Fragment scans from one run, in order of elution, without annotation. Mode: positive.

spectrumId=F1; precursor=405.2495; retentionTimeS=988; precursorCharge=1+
#m/z (Th) | abundance
303.182 | 1.000
375.252 | 0.586
291.194 | 0.193
321.192 | 0.097
405.245 | 0.029
219.124 | 0.029
135.067 | 0.025

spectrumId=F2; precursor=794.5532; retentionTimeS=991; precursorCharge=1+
#m/z (Th) | abundance
563.370 | 1.000
647.428 | 0.318
581.381 | 0.152
479.313 | 0.077
497.323 | 0.052
507.307 | 0.052
665.438 | 0.041
629.417 | 0.026
573.354 | 0.025

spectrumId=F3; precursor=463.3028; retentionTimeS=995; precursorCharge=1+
#m/z (Th) | abundance
405.423 | 1.000
445.530 | 0.619
446.346 | 0.270
370.879 | 0.214
406.358 | 0.082
407.436 | 0.066
427.488 | 0.063
418.480 | 0.046
455.031 | 0.042
389.426 | 0.033
431.524 | 0.029
271.184 | 0.022
385.424 | 0.021

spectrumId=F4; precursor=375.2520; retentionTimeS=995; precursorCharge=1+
#m/z (Th) | abundance
291.194 | 1.000
375.251 | 0.985
274.168 | 0.098
318.181 | 0.087
259.144 | 0.050
255.232 | 0.041
332.233 | 0.030
207.136 | 0.024

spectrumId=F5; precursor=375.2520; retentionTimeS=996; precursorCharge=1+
#m/z (Th) | abundance
291.314 | 1.000
274.290 | 0.762
259.242 | 0.314
318.305 | 0.210
317.357 | 0.164
292.260 | 0.092
357.399 | 0.091
331.369 | 0.069
301.312 | 0.042
330.354 | 0.037
256.302 | 0.034
319.206 | 0.032
217.189 | 0.032
333.312 | 0.023
232.267 | 0.022

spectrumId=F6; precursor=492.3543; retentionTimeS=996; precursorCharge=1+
#m/z (Th) | abundance
363.274 | 1.000
364.278 | 0.600
209.151 | 0.191
281.196 | 0.185
379.269 | 0.115
303.182 | 0.112
394.328 | 0.103
393.321 | 0.101
337.271 | 0.092
362.159 | 0.088
380.275 | 0.087
375.250 | 0.082
418.223 | 0.081
111.117 | 0.075
140.107 | 0.073
282.202 | 0.051
433.354 | 0.050
434.357 | 0.039

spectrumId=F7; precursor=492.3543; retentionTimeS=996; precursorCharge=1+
#m/z (Th) | abundance
363.428 | 1.000
405.402 | 0.904
364.425 | 0.344
474.525 | 0.341
379.438 | 0.173
483.897 | 0.098
436.458 | 0.060
418.485 | 0.047
434.521 | 0.045
447.521 | 0.045
429.440 | 0.037
446.439 | 0.036
475.515 | 0.031
417.446 | 0.025
406.439 | 0.024

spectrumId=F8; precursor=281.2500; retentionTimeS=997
#m/z (Th) | abundance
123.144 | 1.000
235.298 | 0.982
207.240 | 0.732
155.113 | 0.731
225.274 | 0.662
165.091 | 0.600
163.175 | 0.528
169.221 | 0.469
211.243 | 0.466
239.292 | 0.462
109.076 | 0.458
141.187 | 0.443
183.211 | 0.331
127.073 | 0.306
193.217 | 0.275
149.153 | 0.239
111.153 | 0.218
236.003 | 0.199

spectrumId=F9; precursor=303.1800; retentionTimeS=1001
#m/z (Th) | abundance
285.300 | 1.000
219.157 | 0.536
247.123 | 0.430
220.096 | 0.270
257.255 | 0.269
135.041 | 0.265
201.156 | 0.156
275.307 | 0.156
243.278 | 0.115
163.201 | 0.099
233.197 | 0.095
261.197 | 0.084
149.155 | 0.084
191.179 | 0.080
245.300 | 0.071
179.226 | 0.064
217.235 | 0.054
203.224 | 0.050

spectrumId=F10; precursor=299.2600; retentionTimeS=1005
#m/z (Th) | abundance
282.340 | 1.000
283.165 | 0.093
265.183 | 0.090
187.240 | 0.076
149.127 | 0.070
225.246 | 0.060
253.271 | 0.054
244.012 | 0.036
135.147 | 0.033
180.003 | 0.031
261.235 | 0.030
181.988 | 0.025
139.125 | 0.024
121.117 | 0.022
267.309 | 0.021

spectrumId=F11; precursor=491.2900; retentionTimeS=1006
#m/z (Th) | abundance
473.434 | 1.000
417.375 | 0.249
435.382 | 0.229
363.416 | 0.111
474.114 | 0.070
472.704 | 0.041
419.359 | 0.037

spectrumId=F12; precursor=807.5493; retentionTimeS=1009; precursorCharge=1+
#m/z (Th) | abundance
647.427 | 1.000
563.369 | 0.269
665.437 | 0.251
731.484 | 0.176
749.495 | 0.126
581.380 | 0.053
591.362 | 0.050
675.423 | 0.036
629.417 | 0.030

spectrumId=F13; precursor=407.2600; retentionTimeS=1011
#m/z (Th) | abundance
304.308 | 1.000
377.410 | 0.711
305.302 | 0.611
389.445 | 0.596
376.418 | 0.394
303.335 | 0.343
169.099 | 0.114
361.346 | 0.082
375.426 | 0.072
371.459 | 0.049
185.178 | 0.048
186.238 | 0.044
349.417 | 0.041
306.272 | 0.030
351.403 | 0.029
390.355 | 0.028
323.298 | 0.027
378.341 | 0.027

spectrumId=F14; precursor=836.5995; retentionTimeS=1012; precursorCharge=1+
#m/z (Th) | abundance
563.370 | 1.000
647.427 | 0.977
361.250 | 0.259
665.437 | 0.198
325.273 | 0.194
581.380 | 0.193
591.363 | 0.157
207.998 | 0.121
307.263 | 0.096
507.307 | 0.083
133.086 | 0.080
343.240 | 0.078
731.482 | 0.076
749.493 | 0.067
479.310 | 0.067
545.355 | 0.059
497.324 | 0.055
462.287 | 0.055

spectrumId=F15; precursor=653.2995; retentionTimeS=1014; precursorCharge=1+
#m/z (Th) | abundance
597.387 | 1.000
541.331 | 0.195
579.416 | 0.109
635.520 | 0.099
598.058 | 0.050

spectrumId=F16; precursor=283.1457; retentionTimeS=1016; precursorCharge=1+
#m/z (Th) | abundance
227.184 | 1.000
265.331 | 0.851
123.125 | 0.079
248.002 | 0.069
228.049 | 0.066
137.139 | 0.062
205.091 | 0.030

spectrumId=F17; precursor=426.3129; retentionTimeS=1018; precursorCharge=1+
#m/z (Th) | abundance
408.447 | 1.000
409.440 | 0.754
381.469 | 0.365
339.411 | 0.193
407.474 | 0.154
368.431 | 0.140
394.485 | 0.116
260.189 | 0.108
417.948 | 0.107
370.402 | 0.078
366.416 | 0.074
369.441 | 0.060
390.437 | 0.057
340.412 | 0.057
392.656 | 0.046
382.364 | 0.045
410.354 | 0.044
270.295 | 0.044

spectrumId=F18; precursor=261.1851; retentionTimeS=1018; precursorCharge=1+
#m/z (Th) | abundance
177.196 | 1.000
243.285 | 0.798
163.185 | 0.647
149.130 | 0.490
191.162 | 0.355
135.106 | 0.283
201.224 | 0.126
215.221 | 0.052
204.216 | 0.031
244.143 | 0.030
172.883 | 0.029
121.053 | 0.027
163.960 | 0.021

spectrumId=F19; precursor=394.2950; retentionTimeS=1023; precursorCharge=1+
#m/z (Th) | abundance
377.456 | 1.000
349.421 | 0.168
358.679 | 0.070
347.676 | 0.056
357.699 | 0.051
378.342 | 0.051
149.141 | 0.042
350.402 | 0.040
155.151 | 0.037
365.666 | 0.032
351.425 | 0.029
322.766 | 0.027
255.882 | 0.021
379.321 | 0.021

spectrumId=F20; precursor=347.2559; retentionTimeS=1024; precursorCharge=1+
#m/z (Th) | abundance
329.363 | 1.000
245.241 | 0.214
291.310 | 0.133
149.161 | 0.107
189.200 | 0.066
151.182 | 0.061
179.153 | 0.058
207.266 | 0.053
305.338 | 0.047
273.313 | 0.040
316.802 | 0.036
269.306 | 0.035
135.175 | 0.027
246.018 | 0.027
155.057 | 0.022
223.112 | 0.021

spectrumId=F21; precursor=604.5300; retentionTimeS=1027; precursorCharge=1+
#m/z (Th) | abundance
492.571 | 1.000
465.559 | 0.191
587.579 | 0.161
380.426 | 0.126
353.344 | 0.057
493.198 | 0.051
511.594 | 0.033
586.606 | 0.031

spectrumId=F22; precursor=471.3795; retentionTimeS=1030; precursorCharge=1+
#m/z (Th) | abundance
453.464 | 1.000
454.491 | 0.363
426.501 | 0.343
411.489 | 0.239
414.894 | 0.186
425.454 | 0.113
452.543 | 0.109
407.657 | 0.095
416.251 | 0.082
439.486 | 0.080
397.446 | 0.078
463.066 | 0.074
349.370 | 0.072
395.459 | 0.070
369.336 | 0.066
435.438 | 0.066
327.321 | 0.065
462.437 | 0.056

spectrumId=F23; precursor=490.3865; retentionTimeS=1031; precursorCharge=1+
#m/z (Th) | abundance
490.386 | 1.000
378.261 | 0.122
377.253 | 0.044
335.256 | 0.029
136.052 | 0.025
361.271 | 0.014
223.130 | 0.011
156.138 | 0.010
140.107 | 0.007
140.144 | 0.007
472.353 | 0.007
249.146 | 0.006

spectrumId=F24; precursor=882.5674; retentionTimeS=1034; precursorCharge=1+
#m/z (Th) | abundance
581.564 | 1.000
782.731 | 0.476
499.467 | 0.269
668.675 | 0.260
467.465 | 0.247
750.735 | 0.228
298.276 | 0.162
865.784 | 0.127
385.388 | 0.125
864.932 | 0.073
742.712 | 0.068
795.895 | 0.032
585.621 | 0.031
416.318 | 0.031
783.759 | 0.030
216.260 | 0.029
751.501 | 0.029
582.574 | 0.025

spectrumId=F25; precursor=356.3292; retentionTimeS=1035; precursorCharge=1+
#m/z (Th) | abundance
339.398 | 1.000
268.304 | 0.434
175.058 | 0.109
269.224 | 0.091
309.805 | 0.080
322.225 | 0.075
197.167 | 0.064
214.256 | 0.063
151.051 | 0.052

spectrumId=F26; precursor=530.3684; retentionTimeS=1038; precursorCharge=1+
#m/z (Th) | abundance
485.458 | 1.000
373.237 | 0.968
404.388 | 0.285
512.521 | 0.225
403.283 | 0.187
209.166 | 0.159
336.324 | 0.141
467.460 | 0.130
359.345 | 0.125
389.370 | 0.117
513.432 | 0.116
235.149 | 0.106
292.363 | 0.104
486.486 | 0.091
335.341 | 0.082
291.314 | 0.079
375.377 | 0.077
442.461 | 0.068

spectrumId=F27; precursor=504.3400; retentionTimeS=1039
#m/z (Th) | abundance
374.341 | 1.000
375.327 | 0.491
373.334 | 0.466
486.468 | 0.377
487.475 | 0.197
235.247 | 0.058
210.191 | 0.057
209.189 | 0.052
322.387 | 0.042
236.247 | 0.037
278.339 | 0.036
279.279 | 0.028
280.268 | 0.022

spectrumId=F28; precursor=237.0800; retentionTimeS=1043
#m/z (Th) | abundance
195.078 | 1.000
219.258 | 0.274
179.160 | 0.061
140.126 | 0.050
195.835 | 0.046
177.208 | 0.041
180.203 | 0.040
154.118 | 0.030
141.177 | 0.024
139.177 | 0.024

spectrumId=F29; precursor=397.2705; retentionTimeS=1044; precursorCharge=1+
#m/z (Th) | abundance
379.413 | 1.000
275.277 | 0.416
341.321 | 0.287
271.237 | 0.237
337.348 | 0.211
361.403 | 0.145
323.357 | 0.128
351.349 | 0.119
149.084 | 0.074
219.155 | 0.068
163.134 | 0.066
259.252 | 0.051
257.260 | 0.047
281.322 | 0.041
191.215 | 0.034
295.306 | 0.033
247.239 | 0.033
297.351 | 0.031

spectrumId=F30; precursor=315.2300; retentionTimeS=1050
#m/z (Th) | abundance
298.357 | 1.000
149.080 | 0.440
257.298 | 0.432
193.245 | 0.409
279.195 | 0.328
203.254 | 0.324
227.218 | 0.285
217.233 | 0.212
150.184 | 0.208
187.206 | 0.185
223.929 | 0.174
209.268 | 0.158
225.259 | 0.144
301.336 | 0.141
226.231 | 0.123
299.708 | 0.100
213.243 | 0.099

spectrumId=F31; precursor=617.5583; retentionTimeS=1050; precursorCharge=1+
#m/z (Th) | abundance
617.559 | 1.000
140.143 | 0.468
505.433 | 0.410
478.422 | 0.200
393.308 | 0.165
366.297 | 0.119
254.172 | 0.066

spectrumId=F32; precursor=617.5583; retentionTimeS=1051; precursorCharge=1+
#m/z (Th) | abundance
505.609 | 1.000
393.456 | 0.182
366.440 | 0.064
599.591 | 0.049
506.269 | 0.041
504.664 | 0.028
254.245 | 0.026
600.655 | 0.021

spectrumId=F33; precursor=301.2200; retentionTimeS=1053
#m/z (Th) | abundance
283.352 | 1.000
140.183 | 0.326
264.124 | 0.199
149.174 | 0.197
217.178 | 0.146
292.126 | 0.129
259.304 | 0.114
284.343 | 0.101
264.961 | 0.058
137.158 | 0.032
190.167 | 0.027
121.130 | 0.024
161.174 | 0.022

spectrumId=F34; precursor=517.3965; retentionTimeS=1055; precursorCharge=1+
#m/z (Th) | abundance
431.337 | 1.000
517.398 | 0.830
487.399 | 0.105
363.274 | 0.096
461.335 | 0.095
388.282 | 0.070
364.282 | 0.032
444.345 | 0.031
362.267 | 0.025
390.298 | 0.025

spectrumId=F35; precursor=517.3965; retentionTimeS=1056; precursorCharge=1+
#m/z (Th) | abundance
431.523 | 1.000
487.597 | 0.510
461.531 | 0.249
432.201 | 0.091
499.572 | 0.076
430.704 | 0.040
377.465 | 0.021
388.460 | 0.021

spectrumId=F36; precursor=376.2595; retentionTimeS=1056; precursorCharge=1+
#m/z (Th) | abundance
358.405 | 1.000
331.361 | 0.168
320.352 | 0.124
359.394 | 0.116
302.294 | 0.106
344.378 | 0.070
316.391 | 0.067
341.328 | 0.052
292.331 | 0.047
332.388 | 0.045

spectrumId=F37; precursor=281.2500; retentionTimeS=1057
#m/z (Th) | abundance
207.172 | 1.000
137.147 | 0.911
179.191 | 0.847
151.143 | 0.699
180.166 | 0.642
197.234 | 0.533
211.192 | 0.411
206.237 | 0.405
125.166 | 0.342
264.981 | 0.253
208.102 | 0.233
135.156 | 0.224

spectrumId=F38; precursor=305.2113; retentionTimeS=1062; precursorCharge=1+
#m/z (Th) | abundance
183.237 | 1.000
123.148 | 0.369
288.205 | 0.346
165.191 | 0.249
151.138 | 0.168
221.169 | 0.161
249.236 | 0.154
231.242 | 0.153
263.185 | 0.120
245.250 | 0.107
127.147 | 0.098
182.186 | 0.075
137.093 | 0.072
119.140 | 0.067
175.167 | 0.067
233.207 | 0.060
183.883 | 0.052
99.128 | 0.045

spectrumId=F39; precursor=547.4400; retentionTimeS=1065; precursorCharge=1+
#m/z (Th) | abundance
547.444 | 1.000
461.383 | 0.977
349.259 | 0.473
435.319 | 0.199
393.321 | 0.100
133.086 | 0.040
444.381 | 0.035
379.257 | 0.028
434.374 | 0.028
474.392 | 0.024
281.196 | 0.023
165.091 | 0.022
103.039 | 0.021
475.398 | 0.020
332.255 | 0.020

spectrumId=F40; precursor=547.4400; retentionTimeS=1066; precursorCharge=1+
#m/z (Th) | abundance
461.542 | 1.000
435.468 | 0.406
349.369 | 0.242
530.523 | 0.237
529.551 | 0.120
491.393 | 0.028
474.527 | 0.026
282.301 | 0.026
379.390 | 0.020
434.657 | 0.020

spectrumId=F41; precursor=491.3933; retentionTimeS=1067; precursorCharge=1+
#m/z (Th) | abundance
379.423 | 1.000
380.389 | 0.691
381.250 | 0.029
378.686 | 0.028
474.529 | 0.027

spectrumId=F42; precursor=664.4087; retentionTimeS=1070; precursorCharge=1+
#m/z (Th) | abundance
615.484 | 1.000
608.566 | 0.418
157.021 | 0.261
271.059 | 0.250
551.636 | 0.105
552.541 | 0.097
607.672 | 0.085
614.426 | 0.078
646.773 | 0.064
647.656 | 0.055
229.192 | 0.039
573.466 | 0.033
501.351 | 0.030
385.302 | 0.025
645.747 | 0.023

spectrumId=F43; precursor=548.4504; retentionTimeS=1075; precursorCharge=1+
#m/z (Th) | abundance
548.451 | 1.000
436.327 | 0.134
394.327 | 0.088
437.331 | 0.084
393.321 | 0.068
281.196 | 0.044
184.073 | 0.030
395.333 | 0.021
282.202 | 0.014
420.342 | 0.010
476.409 | 0.006
419.337 | 0.006
138.128 | 0.006
185.077 | 0.006

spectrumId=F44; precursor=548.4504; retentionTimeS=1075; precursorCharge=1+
#m/z (Th) | abundance
436.514 | 1.000
437.485 | 0.398
540.687 | 0.098
281.325 | 0.095
282.318 | 0.049
463.555 | 0.041
184.135 | 0.039
395.477 | 0.037
531.600 | 0.035
438.132 | 0.034

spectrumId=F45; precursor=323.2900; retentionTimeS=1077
#m/z (Th) | abundance
201.258 | 1.000
211.251 | 0.409
135.157 | 0.365
151.164 | 0.161
239.156 | 0.157
245.302 | 0.153
137.183 | 0.150

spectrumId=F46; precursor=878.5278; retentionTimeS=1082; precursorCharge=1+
#m/z (Th) | abundance
843.646 | 1.000
271.185 | 0.983
861.816 | 0.921
385.202 | 0.319
842.883 | 0.279
815.590 | 0.169
860.724 | 0.156
801.717 | 0.143
457.392 | 0.130
384.115 | 0.115
766.828 | 0.113
631.642 | 0.091
517.524 | 0.081
693.732 | 0.079
229.233 | 0.072
847.013 | 0.071
765.802 | 0.070
499.503 | 0.065

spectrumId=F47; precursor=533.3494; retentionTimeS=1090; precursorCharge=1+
#m/z (Th) | abundance
195.002 | 1.000
339.289 | 0.498
176.992 | 0.396
441.235 | 0.213
199.133 | 0.116
376.260 | 0.107
515.276 | 0.099
269.039 | 0.083
255.229 | 0.082
140.143 | 0.069
379.282 | 0.068
195.037 | 0.062
184.074 | 0.059
459.241 | 0.050
121.101 | 0.047
126.158 | 0.040
159.052 | 0.040
308.312 | 0.037

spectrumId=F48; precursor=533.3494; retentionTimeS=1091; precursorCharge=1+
#m/z (Th) | abundance
515.499 | 1.000
441.512 | 0.256
195.110 | 0.237
436.969 | 0.217
524.990 | 0.173
488.517 | 0.166
516.501 | 0.163
514.706 | 0.158
392.721 | 0.153
475.458 | 0.152
473.497 | 0.150
379.415 | 0.098
472.292 | 0.078
420.441 | 0.078
501.575 | 0.063
474.424 | 0.063
445.523 | 0.060
459.558 | 0.057

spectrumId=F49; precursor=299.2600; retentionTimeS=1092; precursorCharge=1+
#m/z (Th) | abundance
281.316 | 1.000
239.298 | 0.261
215.236 | 0.169
263.246 | 0.164
264.115 | 0.074
240.293 | 0.066
110.929 | 0.054
149.131 | 0.053
155.184 | 0.050
177.203 | 0.048
245.300 | 0.046
217.274 | 0.044
203.013 | 0.034
225.281 | 0.032
153.803 | 0.029
255.306 | 0.027
264.767 | 0.027
97.091 | 0.025

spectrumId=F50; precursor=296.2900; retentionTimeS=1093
#m/z (Th) | abundance
184.239 | 1.000
170.214 | 0.694
142.176 | 0.323
125.160 | 0.219
227.204 | 0.176
196.233 | 0.127
184.920 | 0.118
98.132 | 0.102
128.162 | 0.075
155.152 | 0.071
236.291 | 0.053
170.901 | 0.045
140.170 | 0.044
247.306 | 0.043
130.094 | 0.040

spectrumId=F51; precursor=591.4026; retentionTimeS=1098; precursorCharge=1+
#m/z (Th) | abundance
140.143 | 1.000
480.401 | 0.512
453.391 | 0.430
407.386 | 0.296
437.396 | 0.125
445.402 | 0.097
574.517 | 0.078
488.448 | 0.075
255.231 | 0.067
184.073 | 0.062
341.265 | 0.058
432.386 | 0.051
377.347 | 0.043
351.324 | 0.042
368.277 | 0.041
133.086 | 0.039
138.127 | 0.038
475.411 | 0.034

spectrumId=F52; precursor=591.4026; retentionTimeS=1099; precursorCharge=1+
#m/z (Th) | abundance
534.550 | 1.000
574.672 | 0.282
575.692 | 0.177
533.717 | 0.163
437.674 | 0.107
488.674 | 0.092
584.208 | 0.089
368.351 | 0.069
532.714 | 0.062
545.819 | 0.052
573.715 | 0.051
475.654 | 0.047
547.587 | 0.044
529.531 | 0.044
462.662 | 0.042
481.662 | 0.041
530.940 | 0.033
560.691 | 0.033

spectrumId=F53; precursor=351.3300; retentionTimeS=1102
#m/z (Th) | abundance
151.181 | 1.000
109.142 | 0.569
295.347 | 0.380
123.146 | 0.369
149.126 | 0.268
277.330 | 0.183
223.260 | 0.155
219.268 | 0.154
293.357 | 0.143
275.279 | 0.137
95.115 | 0.134
291.336 | 0.127
177.217 | 0.119
135.179 | 0.114
165.102 | 0.109
167.194 | 0.076
281.313 | 0.070
192.189 | 0.070

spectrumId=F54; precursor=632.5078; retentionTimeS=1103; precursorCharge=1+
#m/z (Th) | abundance
520.555 | 1.000
546.630 | 0.325
478.559 | 0.295
519.596 | 0.224
477.572 | 0.203
545.656 | 0.163
559.732 | 0.053
433.489 | 0.051
521.160 | 0.042
560.781 | 0.041
617.687 | 0.038
529.647 | 0.037
614.673 | 0.036
365.377 | 0.034
532.580 | 0.029
460.559 | 0.027
615.715 | 0.027
576.646 | 0.024

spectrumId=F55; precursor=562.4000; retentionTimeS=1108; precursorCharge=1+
#m/z (Th) | abundance
450.494 | 1.000
544.593 | 0.510
545.537 | 0.278
543.606 | 0.101
449.551 | 0.087
517.546 | 0.080
530.408 | 0.062
503.574 | 0.051
554.195 | 0.047
527.544 | 0.046
478.516 | 0.046
476.571 | 0.044
516.553 | 0.043
475.533 | 0.042
432.372 | 0.038
481.553 | 0.036
501.563 | 0.035
363.136 | 0.033

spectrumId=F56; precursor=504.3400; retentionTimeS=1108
#m/z (Th) | abundance
495.992 | 1.000
487.542 | 0.069
459.481 | 0.045

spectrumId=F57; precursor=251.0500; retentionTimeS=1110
#m/z (Th) | abundance
123.167 | 1.000
194.234 | 0.735
195.191 | 0.607
152.184 | 0.328
162.154 | 0.190
166.214 | 0.168
125.141 | 0.117
133.120 | 0.109
140.151 | 0.100
150.148 | 0.093

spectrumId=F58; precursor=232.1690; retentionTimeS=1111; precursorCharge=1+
#m/z (Th) | abundance
214.243 | 1.000
175.960 | 0.743
175.124 | 0.699
150.170 | 0.463
109.120 | 0.349
196.938 | 0.217
173.086 | 0.209
194.873 | 0.203
186.144 | 0.179
204.259 | 0.175
198.768 | 0.141
156.124 | 0.054
191.246 | 0.045
209.017 | 0.044
226.801 | 0.043
223.770 | 0.041
108.101 | 0.036

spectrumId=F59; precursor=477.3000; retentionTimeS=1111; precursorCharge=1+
#m/z (Th) | abundance
421.392 | 1.000
420.427 | 0.380
459.520 | 0.134
365.350 | 0.093
364.345 | 0.062
422.031 | 0.053
460.458 | 0.024
458.507 | 0.023

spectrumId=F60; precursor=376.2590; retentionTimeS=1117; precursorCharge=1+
#m/z (Th) | abundance
293.341 | 1.000
292.365 | 0.576
359.390 | 0.550
331.388 | 0.273
357.419 | 0.267
344.418 | 0.132
348.371 | 0.131
250.288 | 0.121
330.350 | 0.119
276.333 | 0.112
230.059 | 0.112

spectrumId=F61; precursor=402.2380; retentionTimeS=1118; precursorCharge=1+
#m/z (Th) | abundance
318.363 | 1.000
384.457 | 0.711
339.407 | 0.256
385.375 | 0.247
346.412 | 0.108
355.423 | 0.057
319.386 | 0.055
368.431 | 0.055
367.364 | 0.042

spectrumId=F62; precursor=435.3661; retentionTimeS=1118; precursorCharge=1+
#m/z (Th) | abundance
435.369 | 1.000
323.243 | 0.440
281.245 | 0.116
169.120 | 0.044
323.106 | 0.026
363.323 | 0.022
379.167 | 0.021
140.107 | 0.018
138.128 | 0.014
250.156 | 0.013
149.060 | 0.010
333.240 | 0.009
251.197 | 0.009

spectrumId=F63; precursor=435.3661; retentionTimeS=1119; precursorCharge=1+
#m/z (Th) | abundance
323.370 | 1.000
379.312 | 0.130
417.475 | 0.129
324.239 | 0.064
377.444 | 0.023

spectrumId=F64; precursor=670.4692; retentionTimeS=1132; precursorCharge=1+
#m/z (Th) | abundance
196.189 | 1.000
653.557 | 0.899
652.727 | 0.775
195.104 | 0.600
607.566 | 0.393
625.588 | 0.224
611.526 | 0.191
572.681 | 0.189
610.456 | 0.184
612.667 | 0.176
652.098 | 0.142
557.627 | 0.132
659.405 | 0.130
589.628 | 0.130
531.567 | 0.123
638.574 | 0.104
614.716 | 0.102
550.324 | 0.102

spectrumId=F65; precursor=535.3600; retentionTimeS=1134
#m/z (Th) | abundance
475.434 | 1.000
517.543 | 0.417
477.557 | 0.157
518.485 | 0.102
474.684 | 0.101
476.494 | 0.100
479.378 | 0.087
516.616 | 0.081
422.472 | 0.080
490.505 | 0.076
423.459 | 0.069
503.526 | 0.053
472.493 | 0.044
499.472 | 0.041
500.589 | 0.039
471.178 | 0.037
526.501 | 0.036
491.541 | 0.032

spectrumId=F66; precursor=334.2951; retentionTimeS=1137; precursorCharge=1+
#m/z (Th) | abundance
131.098 | 1.000
113.104 | 0.333
316.317 | 0.253
317.361 | 0.093
296.316 | 0.087
193.246 | 0.067
194.150 | 0.042
97.108 | 0.039
171.140 | 0.032
137.167 | 0.031
161.110 | 0.023
250.297 | 0.022
277.316 | 0.020
292.332 | 0.020

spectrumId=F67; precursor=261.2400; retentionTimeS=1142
#m/z (Th) | abundance
107.138 | 1.000
243.280 | 0.396
191.179 | 0.207
89.078 | 0.205
203.212 | 0.158
149.149 | 0.134
177.208 | 0.125
151.164 | 0.083
187.224 | 0.038
175.203 | 0.038
199.243 | 0.034
219.160 | 0.027

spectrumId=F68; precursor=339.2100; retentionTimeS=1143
#m/z (Th) | abundance
321.381 | 1.000
303.345 | 0.085
283.304 | 0.075
269.219 | 0.064
265.299 | 0.047
279.258 | 0.029
235.275 | 0.028
113.140 | 0.027
163.135 | 0.027
263.305 | 0.021
217.183 | 0.020

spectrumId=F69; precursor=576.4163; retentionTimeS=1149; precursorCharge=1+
#m/z (Th) | abundance
464.485 | 1.000
558.560 | 0.816
559.530 | 0.638
463.557 | 0.548
548.644 | 0.408
391.452 | 0.343
477.473 | 0.226
436.513 | 0.197
531.539 | 0.177
557.626 | 0.139
502.582 | 0.131
518.694 | 0.130
462.544 | 0.110
513.609 | 0.080
541.582 | 0.077
476.513 | 0.073
516.527 | 0.069
421.490 | 0.066

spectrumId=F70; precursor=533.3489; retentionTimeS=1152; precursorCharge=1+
#m/z (Th) | abundance
515.630 | 1.000
477.476 | 0.928
392.827 | 0.407
473.319 | 0.400
436.715 | 0.360
199.144 | 0.203
364.997 | 0.192
501.707 | 0.149
420.430 | 0.133
514.538 | 0.125
475.294 | 0.108
147.156 | 0.105
418.451 | 0.099
281.763 | 0.097
378.397 | 0.095
211.206 | 0.093
485.583 | 0.088
396.476 | 0.079

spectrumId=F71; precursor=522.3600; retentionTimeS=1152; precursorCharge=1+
#m/z (Th) | abundance
410.320 | 1.000
365.177 | 0.610
409.318 | 0.580
364.174 | 0.467
421.240 | 0.430
363.166 | 0.168
420.240 | 0.161
184.073 | 0.136
368.274 | 0.104
255.193 | 0.073
477.295 | 0.052
131.070 | 0.050
306.951 | 0.050
269.300 | 0.049
95.042 | 0.048
125.972 | 0.047
511.093 | 0.047
92.949 | 0.045

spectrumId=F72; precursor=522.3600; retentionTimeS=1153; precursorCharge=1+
#m/z (Th) | abundance
477.438 | 1.000
409.445 | 0.361
476.427 | 0.336
410.468 | 0.263
421.381 | 0.108
504.538 | 0.082
420.402 | 0.056
478.205 | 0.052
503.604 | 0.026
462.531 | 0.022

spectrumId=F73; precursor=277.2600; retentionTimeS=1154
#m/z (Th) | abundance
259.315 | 1.000
149.172 | 0.228
260.093 | 0.122
135.176 | 0.095
191.182 | 0.037
218.174 | 0.033
204.185 | 0.032
140.832 | 0.025
151.942 | 0.024
187.131 | 0.021

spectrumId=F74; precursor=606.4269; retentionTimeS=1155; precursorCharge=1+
#m/z (Th) | abundance
589.620 | 1.000
494.592 | 0.908
588.647 | 0.764
493.569 | 0.684
184.121 | 0.365
548.582 | 0.209
561.622 | 0.205
587.773 | 0.168
478.547 | 0.155
546.664 | 0.141
492.709 | 0.141
466.675 | 0.132
465.553 | 0.109
574.708 | 0.102
578.781 | 0.100
547.631 | 0.099
570.827 | 0.099
543.569 | 0.099

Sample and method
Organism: Homo sapiens
Acquired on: LTQ Orbitrap Velos
Run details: time: 12 h; treatment: mock infection; material: primary human airway epithelial cells; method: lipidomics LC-MS/MS positive mode, HSS T3 column, LTQ Orbitrap Velos
Study: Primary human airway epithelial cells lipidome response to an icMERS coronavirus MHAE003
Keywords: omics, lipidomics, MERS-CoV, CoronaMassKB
